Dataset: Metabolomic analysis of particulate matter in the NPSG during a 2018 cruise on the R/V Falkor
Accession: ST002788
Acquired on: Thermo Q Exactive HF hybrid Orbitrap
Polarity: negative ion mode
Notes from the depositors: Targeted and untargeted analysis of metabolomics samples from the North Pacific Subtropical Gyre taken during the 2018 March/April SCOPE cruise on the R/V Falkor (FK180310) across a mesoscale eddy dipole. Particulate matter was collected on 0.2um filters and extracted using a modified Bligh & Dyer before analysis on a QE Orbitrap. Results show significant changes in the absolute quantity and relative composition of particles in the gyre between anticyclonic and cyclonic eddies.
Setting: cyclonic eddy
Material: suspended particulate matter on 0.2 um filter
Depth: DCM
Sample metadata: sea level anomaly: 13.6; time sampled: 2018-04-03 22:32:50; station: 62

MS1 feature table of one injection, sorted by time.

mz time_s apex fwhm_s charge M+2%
96.056 973 1.7e5 44 - -
60.974 973 1.7e5 28 - -
134.071 973 1.6e5 21 - -
61.009 973 1.5e5 35 - -
96.008 973 1.3e5 18 - -
94.029 973 1.2e5 7 - -
165.077 973 1.1e5 7 - -
143.915 973 7.3e4 5 - -
60.967 973 6.5e5 13 - -
61.998 973 1.6e5 8 - -
60.977 973 1.5e5 18 - -
213.149 973 9.5e4 13 - -
61.027 974 2.5e5 24 - -
231.087 974 8.0e4 7 - -
179.057 974 7.3e4 14 - -
101.023 975 1.5e5 71 - -
183.067 975 1.0e5 9 - -
94.004 975 9.6e4 13 - -
89.023 976 1.7e5 7 - -
87.019 976 1.2e5 9 - -
243.124 976 7.5e4 7 - -
95.979 980 1.3e5 36 - -
133.984 980 7.5e4 4 - -
147.029 981 1.3e5 52 - -
348.870 982 1.6e5 10 - -
346.872 982 1.4e5 45 - -
219.087 982 1.4e5 44 - -
155.070 982 8.9e4 8 - -
107.024 984 3.5e5 14 - -
138.066 984 3.3e5 9 - -
119.024 984 2.0e5 10 - -
152.046 984 1.6e5 7 - -
139.050 984 1.6e5 14 - -
84.008 984 1.5e5 53 - -
110.043 984 1.4e5 8 - -
190.073 984 1.3e5 10 - -
178.062 984 9.8e4 8 - -
65.013 985 5.9e5 7 - -
122.035 985 5.4e5 12 - -
130.040 985 4.5e5 10 - -
61.002 985 4.3e5 5 - -
123.055 985 3.6e5 11 - -
120.019 985 9.7e4 8 - -
97.065 985 9.2e4 22 - -
104.024 985 8.3e4 7 - -
82.040 986 4.0e5 9 - -
96.056 986 1.3e5 8 - -
203.093 986 1.1e5 8 - -
191.056 986 9.4e4 20 - -
228.089 986 8.9e4 9 - -
89.013 987 1.4e5 7 - -
174.067 987 9.9e4 7 - -
183.067 987 9.7e4 6 - -
61.017 988 3.1e5 7 - -
133.040 988 1.4e5 9 - -
238.879 988 1.0e5 24 - -
171.138 988 9.0e4 16 - -
165.077 989 9.9e4 9 - -
216.897 989 9.0e4 16 - -
237.124 989 1.2e5 5 - -
60.869 990 4.9e5 17 - -
94.913 990 2.4e5 8 - -
61.017 990 2.1e5 7 - -
134.071 990 1.2e5 9 - -
96.008 990 1.1e5 14 - -
135.055 990 8.7e4 9 - -
61.027 991 2.7e5 20 - -
143.070 991 1.1e5 12 - -
60.977 992 1.5e5 27 - -
115.039 993 1.8e5 13 - -
242.904 993 1.2e5 32 - -
103.039 993 1.1e5 7 - -
60.967 994 5.1e5 9 - -
61.017 994 4.8e5 5 - -
114.935 995 2.9e5 29 - -
117.018 995 1.5e5 64 - -
273.135 995 9.7e4 8 - -
98.966 997 3.2e5 9 - -
61.011 997 1.2e5 7 - -
238.948 997 1.1e5 5 - -
131.082 998 1.7e5 45 - -
210.908 998 9.7e4 12 - -
61.027 999 2.8e5 25 - -
128.034 999 8.3e4 7 - -
60.957 1000 2.1e5 7 - -
60.960 1000 1.5e5 8 - -
129.091 1000 9.6e4 25 - -
92.024 1001 6.1e5 4 - -
163.062 1001 5.5e5 4 - -
93.008 1001 2.6e5 3 - -
111.019 1001 2.1e5 26 - -
164.046 1001 1.7e5 10 - -
113.034 1001 1.5e5 26 - -
108.056 1001 1.2e5 6 - -
234.923 1001 9.2e4 16 - -
158.007 1001 8.5e4 8 - -
95.024 1002 3.3e5 9 - -
149.046 1002 2.1e5 7 - -
60.974 1002 1.5e5 37 - -
191.056 1002 1.1e5 6 - -
